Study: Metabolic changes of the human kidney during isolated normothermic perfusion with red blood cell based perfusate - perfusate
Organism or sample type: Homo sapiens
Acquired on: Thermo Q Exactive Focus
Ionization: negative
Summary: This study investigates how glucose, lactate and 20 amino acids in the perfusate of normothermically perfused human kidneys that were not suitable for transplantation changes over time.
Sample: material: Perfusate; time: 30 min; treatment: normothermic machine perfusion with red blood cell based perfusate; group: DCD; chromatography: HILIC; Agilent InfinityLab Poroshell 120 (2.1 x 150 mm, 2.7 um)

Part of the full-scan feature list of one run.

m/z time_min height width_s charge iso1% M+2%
174.900 16.56 5.0e4 6 - - -
78.959 16.58 1.3e5 7 - - -
78.958 16.59 1.5e5 10 - - -
175.019 16.60 1.4e5 2 - - -
174.895 16.65 1.5e5 9 - - -
125.900 16.65 3.3e4 4 - - -
76.970 16.67 5.3e4 3 - - -
119.000 16.67 5.2e4 8 - - -
175.019 16.70 1.4e5 5 - - -
78.958 16.70 1.5e5 12 - - -
174.893 16.70 1.1e5 1 - - -
125.900 16.72 3.5e4 7 - - -
76.970 16.73 6.5e4 4 - - -
174.900 16.75 4.4e4 20 - - -
119.069 16.75 5.3e4 5 - - -
175.019 16.77 1.5e5 5 - - -
174.893 16.80 1.3e5 4 - - -
175.016 16.81 1.0e5 5 - - -
78.958 16.83 1.4e5 10 - - -
174.893 16.84 1.3e5 2 - - -
119.000 16.85 5.3e4 7 - - -
119.000 16.87 4.9e4 2 - - -
76.970 16.88 6.4e4 11 - - -
156.894 16.88 3.2e4 3 - - -
119.070 16.89 5.1e4 8 - - -
125.900 16.89 3.3e4 10 - - -
78.958 16.91 1.5e5 10 - - -
174.893 16.91 1.3e5 3 - - -
111.009 16.91 7.4e4 65 - - -
125.900 16.91 3.2e4 8 - - -
174.893 16.97 1.0e5 2 - - -
119.070 16.97 5.3e4 8 - - -
175.019 16.99 1.5e5 5 - - -
78.958 16.99 1.5e5 6 - - -
92.034 17.01 2.5e5 380 - - -
119.000 17.01 5.2e4 4 - - -
174.897 17.04 7.9e4 1 - - -
175.017 17.04 1.4e5 4 - - -
174.894 17.09 1.4e5 4 - - -
119.000 17.09 5.2e4 3 - - -
78.958 17.11 1.6e5 10 - - -
174.896 17.14 1.3e5 5 - - -
124.040 17.14 7.6e4 266 1 11 -
76.970 17.14 6.4e4 7 - - -
143.071 17.14 7.5e4 408 - - -
175.015 17.14 4.2e4 3 - - -
78.958 17.15 1.4e5 3 - - -
76.970 17.16 6.5e4 4 - - -
119.069 17.18 5.4e4 5 - - -
174.900 17.20 4.4e4 18 - - -
117.056 17.20 3.5e4 94 - - -
236.971 17.20 4.2e4 201 - - -
175.019 17.21 1.5e5 8 - - -
78.958 17.22 1.3e5 5 - - -
96.977 17.23 9.6e4 67 - - -
119.001 17.25 5.1e4 1 - - -
78.959 17.25 1.2e5 2 - - -
119.070 17.28 5.4e4 6 - - -
175.018 17.28 1.5e5 6 - - -
140.986 17.28 9.4e4 41 - - -
78.958 17.29 1.5e5 5 - - -
174.894 17.33 1.4e5 10 - - -
119.000 17.33 5.1e4 5 - - -
229.002 17.36 7.8e4 290 - - -
174.892 17.36 5.9e4 2 - - -
125.900 17.36 3.3e4 22 - - -
374.866 17.37 3.2e4 56 - - -
78.958 17.38 1.4e5 7 - - -
119.001 17.38 4.6e4 3 - - -
175.018 17.42 1.4e5 10 - - -
119.069 17.42 5.7e4 7 - - -
118.999 17.43 4.7e4 5 - - -
78.958 17.48 1.5e5 8 - - -
174.895 17.50 1.4e5 7 - - -
119.000 17.50 5.5e4 7 - - -
88.040 17.51 4.5e4 185 - - -
105.019 17.51 1.4e5 63 - - -
76.970 17.54 6.8e4 14 - - -
85.029 17.54 5.0e4 158 - - -
78.958 17.56 1.3e5 11 - - -
175.020 17.57 1.4e5 8 - - -
174.892 17.57 1.0e5 2 - - -
119.070 17.57 5.6e4 9 - - -
78.958 17.61 1.3e5 3 - - -
119.000 17.61 5.0e4 6 - - -
175.017 17.63 1.4e5 2 - - -
119.069 17.63 5.5e4 2 - - -
175.006 17.63 3.2e4 2 - - -
175.020 17.66 1.2e5 3 - - -
119.070 17.66 5.0e4 3 - - -
174.895 17.68 1.4e5 3 - - -
119.000 17.68 4.8e4 5 - - -
78.958 17.69 1.3e5 8 - - -
96.977 17.69 9.7e4 8 - - -
119.069 17.70 5.4e4 4 - - -
175.018 17.71 1.4e5 4 - - -
174.896 17.74 1.3e5 5 - - -
119.001 17.74 5.0e4 5 - - -
142.020 17.77 1.4e5 141 - - -
96.977 17.77 8.9e4 5 - - -
125.900 17.77 3.5e4 11 - - -
76.970 17.79 7.1e4 6 - - -
76.970 17.80 7.3e4 4 - - -
174.893 17.81 1.2e5 3 - - -
118.999 17.81 4.7e4 4 - - -
175.022 17.81 3.3e4 2 - - -
175.019 17.83 1.4e5 6 - - -
174.900 17.83 4.2e4 15 - - -
119.070 17.83 5.5e4 7 - - -
175.020 17.86 1.2e5 2 - - -
234.976 17.86 1.0e5 359 - - -
78.958 17.88 1.5e5 7 - - -
118.999 17.91 4.8e4 2 - - -
124.040 17.92 7.5e4 115 - - -
175.020 17.92 1.1e5 2 - - -
125.900 17.92 3.2e4 8 - - -
174.895 17.94 1.3e5 13 - - -
78.959 17.94 1.2e5 7 - - -
119.001 17.94 5.2e4 9 - - -
175.018 17.95 1.3e5 4 - - -
119.069 17.95 5.3e4 4 - - -
174.892 17.95 5.2e4 3 - - -
175.021 17.97 9.3e4 1 - - -
76.970 18.00 7.2e4 10 - - -
78.958 18.02 1.4e5 3 - - -
96.977 18.03 9.6e4 21 - - -
136.991 18.03 7.2e4 97 - - -
228.004 18.04 1.0e5 308 - - -
118.999 18.04 4.8e4 6 - - -
387.997 18.04 3.2e4 14 - - -
174.907 18.05 3.5e4 20 - - -
78.958 18.06 1.5e5 5 - - -
174.895 18.06 1.3e5 7 - - -
122.025 18.06 3.9e4 221 - - -
111.009 18.07 7.7e4 113 - - -
360.958 18.07 7.4e4 269 - - -
256.871 18.07 7.0e4 230 - - -
76.970 18.07 7.0e4 4 - - -
175.020 18.08 1.3e5 3 - - -
119.070 18.08 4.4e4 3 - - -
130.060 18.09 3.1e4 4 - - -
78.958 18.09 1.3e5 8 - - -
174.893 18.10 1.0e5 3 - - -
175.017 18.11 1.2e5 2 - - -
118.999 18.11 4.2e4 3 - - -
125.900 18.12 3.3e4 6 - - -
175.020 18.12 9.9e4 2 - - -
119.000 18.14 5.3e4 8 - - -
175.017 18.15 1.2e5 2 - - -
76.970 18.15 6.7e4 7 - - -
119.070 18.17 4.8e4 2 - - -
174.896 18.17 1.2e5 3 - - -
119.001 18.17 5.3e4 9 - - -
78.958 18.18 1.3e5 7 - - -
174.893 18.19 1.1e5 2 - - -
175.017 18.20 1.2e5 14 - - -
119.069 18.20 5.7e4 6 - - -
174.900 18.23 3.6e4 8 - - -
101.024 18.24 1.3e5 204 - - -
105.019 18.26 1.3e5 5 - - -
78.958 18.27 1.2e5 17 - - -
174.899 18.31 4.0e4 10 - - -
119.070 18.32 4.9e4 7 - - -
151.061 18.32 4.8e4 213 - - -
348.104 18.37 1.2e5 174 - - -
276.880 18.38 1.0e5 239 - - -
76.970 18.38 7.3e4 11 - - -
119.000 18.38 5.3e4 5 - - -
157.006 18.39 1.1e5 501 - - -
105.019 18.43 1.3e5 68 - - -
175.020 18.45 9.6e4 4 - - -
156.012 18.45 6.1e4 379 - - -
342.947 18.45 4.7e4 124 - - -
335.848 18.45 4.4e4 49 - - -
78.958 18.47 1.0e5 10 - - -
76.970 18.48 7.4e4 3 - - -
276.887 18.49 5.6e4 172 - - -
174.893 18.50 8.2e4 7 - - -
76.970 18.51 7.6e4 4 - - -
156.005 18.51 1.8e5 574 - - -
434.833 18.53 3.9e4 111 - - -
334.848 18.54 2.3e5 75 - - -
125.900 18.54 4.1e4 15 - - -
157.087 18.56 8.5e4 392 - - -
76.970 18.56 7.2e4 2 - - -
430.837 18.57 7.1e4 44 - - -
175.020 18.57 8.0e4 6 - - -
167.987 18.57 5.4e4 164 - - -
120.035 18.59 1.7e5 438 - - -
76.970 18.61 7.3e4 2 - - -
205.035 18.61 6.9e4 234 - - -
145.051 18.61 3.7e4 164 - - -
266.909 18.62 3.9e4 61 - - -
125.900 18.63 3.2e4 9 - - -
78.959 18.64 7.4e4 8 - - -
76.970 18.65 7.9e4 3 - - -
306.926 18.65 3.3e4 41 - - -
167.983 18.66 2.2e5 380 - - -
174.893 18.67 6.6e4 4 - - -
118.999 18.67 4.5e4 3 - - -
136.991 18.67 7.2e4 121 - - -
412.826 18.67 4.5e4 40 - - -
202.036 18.67 4.1e4 69 - - -
168.980 18.68 1.5e5 364 - - -
180.900 18.68 1.1e5 266 - - -
324.937 18.68 6.1e4 99 - - -
372.868 18.68 4.2e4 34 - - -
254.931 18.68 7.9e4 44 - - -
368.944 18.68 7.0e4 59 - - -
171.103 18.69 1.4e5 627 - - -
162.982 18.70 7.8e4 621 - - -
390.878 18.70 6.6e4 41 - - -
332.084 18.70 1.4e5 415 - - -
140.986 18.70 9.9e4 132 - - -
294.993 18.71 1.4e5 57 - - -
245.015 18.71 1.1e5 276 - - -
173.072 18.71 6.3e4 397 - - -
288.949 18.71 3.2e4 46 - - -
313.900 18.72 4.5e4 34 - - -
294.890 18.73 1.4e5 59 1 12 -
175.019 18.73 7.1e4 9 - - -
125.900 18.73 3.4e4 10 - - -
156.998 18.74 2.9e5 510 - - -
353.859 18.74 6.3e4 44 - - -
76.970 18.75 8.8e4 7 - - -
298.895 18.76 4.1e4 31 - - -
331.910 18.76 7.8e4 53 1 19 -
78.959 18.76 5.4e4 25 - - -
138.020 18.77 7.4e4 512 - - -
294.831 18.77 5.7e4 63 - - -
254.939 18.79 3.9e4 52 - - -
408.889 18.80 1.0e5 50 - - -
228.009 18.80 3.5e4 7 - - -
235.923 18.81 1.1e5 57 - - -
236.920 18.81 7.8e4 55 - - -
344.998 18.81 3.4e4 33 - - -
372.971 18.82 4.2e4 40 - - -
428.911 18.82 3.8e4 43 - - -
76.970 18.83 8.4e4 3 - - -
125.900 18.83 3.3e4 7 - - -
293.997 18.86 4.1e4 45 - - -
119.069 18.87 5.0e4 7 - - -
196.895 18.88 1.1e5 223 - - -
119.000 18.89 5.2e4 2 - - -
169.087 18.89 3.2e4 13 - - -
125.900 18.89 3.6e4 5 - - -
114.936 18.89 3.6e4 152 - - -
314.898 18.90 4.0e4 25 - - -
350.861 18.93 4.6e4 74 - - -
288.082 18.94 7.3e4 36 - - -
125.900 18.94 4.1e4 7 - - -
95.980 18.95 2.0e5 168 - - -
96.960 18.96 8.1e4 61 - - -
349.099 18.96 7.7e4 170 - - -
356.908 18.97 4.5e4 50 - - -
343.995 18.97 2.5e5 55 - - -
253.933 18.97 9.7e4 53 - - -
175.019 18.97 5.1e4 8 - - -
119.070 18.97 5.0e4 9 - - -
265.148 18.98 7.8e4 71 - - -
96.977 18.99 1.3e5 45 - - -
174.893 18.99 4.1e4 2 - - -
76.970 19.00 8.7e4 5 - - -
174.894 19.03 4.5e4 8 - - -
76.970 19.04 9.0e4 2 - - -
119.000 19.04 5.1e4 7 - - -
96.977 19.06 1.2e5 1 - - -
119.071 19.07 4.1e4 7 - - -
125.900 19.07 3.9e4 11 - - -
175.020 19.07 3.5e4 5 - - -
111.000 19.09 5.7e4 347 - - -
196.910 19.10 1.3e5 87 - - -
76.970 19.11 9.9e4 9 - - -
139.007 19.11 3.9e4 62 - - -
112.955 19.12 3.9e4 86 - - -
96.977 19.13 1.3e5 5 - - -
213.964 19.13 4.5e4 89 - - -
174.899 19.14 4.6e4 49 - - -
78.959 19.14 3.7e4 2 - - -
190.036 19.14 3.2e4 54 - - -
424.077 19.14 4.2e4 76 - - -
348.104 19.15 1.2e5 94 - - -
285.919 19.16 7.6e4 74 - - -
148.973 19.20 4.0e4 264 - - -
78.958 19.20 3.8e4 12 - - -
292.087 19.21 6.6e4 50 - - -
357.103 19.21 5.0e4 81 - - -
388.893 19.21 4.9e4 51 - - -
125.900 19.21 3.8e4 9 - - -
123.902 19.22 1.2e5 269 - - -
76.970 19.22 9.8e4 6 - - -
197.903 19.22 5.6e4 63 - - -
110.976 19.23 3.2e4 67 - - -
79.956 19.26 3.1e4 10 - - -
96.977 19.28 1.3e5 8 - - -
270.062 19.28 4.1e4 50 - - -
158.952 19.29 8.2e4 48 - - -
286.917 19.29 3.5e4 48 - - -
290.078 19.31 3.5e4 53 - - -
76.970 19.33 1.1e5 7 - - -
217.854 19.33 9.6e4 65 - - -
125.900 19.33 4.3e4 7 - - -
214.859 19.34 4.8e4 60 - - -
119.001 19.34 4.6e4 11 - - -
290.108 19.39 3.8e4 47 - - -
159.078 19.39 3.3e4 48 - - -
270.889 19.41 5.1e4 65 - - -
273.883 19.41 2.0e5 106 - - -
236.929 19.41 9.0e4 53 - - -
96.977 19.43 1.3e5 3 - - -
174.899 19.45 4.7e4 50 - - -
125.900 19.47 4.1e4 12 - - -
119.001 19.48 3.4e4 2 - - -
96.977 19.49 1.3e5 6 - - -
244.961 19.49 7.6e4 212 - - -
125.900 19.51 4.4e4 7 - - -
289.104 19.52 2.8e5 62 - - -
76.970 19.52 1.1e5 2 - - -
76.970 19.55 1.1e5 2 - - -
288.082 19.56 1.1e5 114 - - -
125.900 19.56 4.1e4 5 - - -
96.977 19.59 1.4e5 6 - - -
125.900 19.63 4.7e4 4 - - -
76.970 19.64 1.2e5 6 - - -
119.069 19.64 4.5e4 17 - - -
140.986 19.65 6.9e4 6 - - -
184.994 19.68 1.1e5 380 - - -
125.900 19.68 3.7e4 4 - - -
119.000 19.68 4.3e4 9 - - -
96.977 19.69 1.3e5 3 - - -
348.934 19.70 4.3e4 77 - - -
368.082 19.70 1.2e5 154 - - -
140.986 19.71 6.0e4 17 - - -
125.900 19.72 3.8e4 3 - - -
96.977 19.75 1.4e5 3 - - -
125.900 19.75 3.7e4 4 - - -
615.175 19.77 6.9e4 122 - - -
272.063 19.77 1.1e5 97 - - -
119.001 19.77 3.9e4 9 - - -
167.057 19.78 1.8e5 264 - - -
168.050 19.78 1.4e5 273 - - -
79.956 19.79 3.3e4 9 - - -
125.900 19.81 5.2e4 9 - - -
96.977 19.82 1.4e5 4 - - -
76.970 19.82 1.2e5 10 - - -
249.987 19.82 3.4e4 61 - - -
232.979 19.82 1.4e5 153 - - -
436.059 19.82 9.9e4 143 - - -
220.971 19.82 6.2e4 92 - - -
147.947 19.82 4.6e4 133 - - -
119.070 19.82 4.3e4 14 - - -
96.977 19.88 1.4e5 3 - - -
186.077 19.89 9.3e4 124 - - -
229.119 19.90 7.2e4 80 - - -
117.004 19.92 1.6e5 70 - - -
76.970 19.94 1.3e5 9 - - -
187.073 19.94 3.8e4 84 - - -
157.976 19.95 5.7e4 218 - - -
292.115 19.95 4.3e4 75 - - -
119.001 19.96 3.9e4 13 - - -
119.000 19.97 3.7e4 5 - - -
140.986 19.97 5.3e4 3 - - -
76.970 20.00 1.2e5 3 - - -
119.071 20.02 3.4e4 7 - - -
96.977 20.03 1.4e5 8 - - -
76.970 20.07 1.3e5 3 - - -
95.980 20.07 2.5e5 243 - - -
119.069 20.07 4.0e4 3 - - -
96.977 20.08 1.4e5 3 - - -
140.986 20.10 5.9e4 19 - - -
125.900 20.10 4.1e4 12 - - -
248.989 20.11 3.5e4 50 - - -
76.970 20.11 1.3e5 2 - - -
364.056 20.13 8.6e4 201 - - -
76.970 20.14 1.3e5 2 - - -
210.932 20.16 1.1e5 125 - - -
151.026 20.17 1.1e5 209 - - -
76.970 20.18 1.3e5 4 - - -
125.900 20.22 4.4e4 5 - - -
96.977 20.23 1.5e5 7 - - -
125.900 20.24 3.9e4 7 - - -
96.985 20.25 3.9e4 265 - - -
96.977 20.25 1.4e5 2 - - -
313.931 20.26 5.6e4 88 - - -
555.154 20.27 2.2e5 138 - - -
76.970 20.28 1.3e5 4 - - -
173.957 20.29 1.0e5 183 - - -
96.977 20.29 1.4e5 3 - - -
125.900 20.30 3.8e4 7 - - -
119.070 20.33 3.8e4 12 - - -
96.977 20.35 1.4e5 2 - - -
125.900 20.37 3.8e4 4 - - -
96.977 20.39 1.4e5 2 - - -
304.079 20.39 5.1e4 96 - - -
76.970 20.39 1.4e5 6 - - -
154.947 20.39 1.2e5 182 - - -
556.156 20.39 6.6e4 115 - - -
557.150 20.42 3.7e4 111 - - -
119.001 20.43 3.3e4 9 - - -
140.986 20.44 5.3e4 26 - - -
